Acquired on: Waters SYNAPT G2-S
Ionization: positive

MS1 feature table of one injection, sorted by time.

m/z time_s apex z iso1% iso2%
156.036 7 3.6e2 - - -
236.933 7 2.2e2 - - -
383.262 7 1.1e2 - - -
103.948 9 2.5e2 - - -
181.103 10 2.3e2 - - -
463.226 10 8.3e1 - - -
213.882 11 1.1e2 - - -
275.887 12 1.9e2 - - -
131.997 12 1.2e2 - - -
170.092 13 1.0e2 - - -
280.870 13 1.0e2 - - -
219.929 16 1.5e2 - - -
177.121 16 9.8e1 - - -
140.063 16 9.5e1 - - -
140.991 17 1.2e2 - - -
115.973 17 1.1e2 - - -
196.909 18 3.0e2 - - -
171.143 19 3.8e2 - - -
117.928 19 1.8e2 - - -
173.864 19 8.5e1 - - -
250.952 20 1.8e2 - - -
127.949 20 1.1e2 - - -
110.002 20 1.1e2 - - -
100.925 21 2.6e2 - - -
194.947 21 1.4e2 - - -
150.909 21 1.2e2 - - -
429.247 23 2.2e2 - - -
112.960 23 1.7e2 - - -
413.277 24 2.6e2 - - -
194.113 24 2.3e2 - - -
223.903 24 1.8e2 - - -
98.965 24 1.6e2 - - -
184.988 24 1.4e2 - - -
214.138 24 1.1e2 - - -
192.157 25 2.8e2 - - -
136.925 25 1.5e2 - - -
222.123 25 1.2e2 - - -
218.924 26 2.3e2 - - -
295.837 26 2.0e2 - - -
172.129 26 1.5e2 - - -
187.121 26 1.4e2 - - -
159.962 26 7.1e1 - - -
170.972 28 3.1e2 - - -
284.293 28 1.8e2 - - -
197.123 28 1.4e2 - - -
142.955 29 3.6e2 - - -
193.925 29 1.6e2 - - -
297.875 30 1.0e2 - - -
90.969 30 8.6e1 - - -
218.865 31 2.7e2 - - -
93.967 31 1.5e2 - - -
101.932 31 1.1e2 - - -
122.956 31 9.7e1 - - -
217.857 32 1.8e2 - - -
134.936 32 1.7e2 - - -
218.928 32 1.3e2 - - -
247.892 33 1.7e2 - - -
135.074 33 1.4e2 - - -
131.943 34 3.3e2 - - -
296.905 34 2.0e2 - - -
92.960 34 1.9e2 - - -
317.050 34 1.7e2 - - -
154.976 34 1.5e2 - - -
97.953 34 1.3e2 - - -
158.956 35 1.6e2 - - -
209.975 35 1.2e2 - - -
309.852 35 1.1e2 - - -
230.884 37 1.9e2 - - -
70.934 37 1.5e2 - - -
312.324 37 9.4e1 - - -
285.241 37 5.8e1 - - -
200.141 37 3.5e2 - - -
138.958 37 1.8e2 - - -
109.964 37 1.1e2 - - -
140.062 37 6.4e1 - - -
91.046 37 5.0e1 - - -
149.018 38 2.5e2 - - -
218.862 38 1.4e2 - - -
98.963 41 2.7e2 - - -
184.880 41 2.5e2 - - -
140.961 41 2.3e2 - - -
229.139 41 1.3e2 - - -
156.955 41 1.1e2 - - -
214.914 42 2.3e2 - - -
110.001 42 1.6e2 - - -
250.952 42 1.5e2 - - -
172.974 42 1.3e2 - - -
73.930 42 1.1e2 - - -
150.909 42 9.8e1 - - -
141.978 43 2.0e2 - - -
317.052 43 1.4e2 - - -
115.972 43 1.0e2 - - -
136.915 44 2.0e2 - - -
112.964 44 1.8e2 - - -
384.269 44 1.7e2 - - -
145.029 44 1.6e2 - - -
130.002 44 1.4e2 - - -
272.878 44 1.2e2 - - -
142.959 45 4.1e2 - - -
218.926 45 3.3e2 - - -
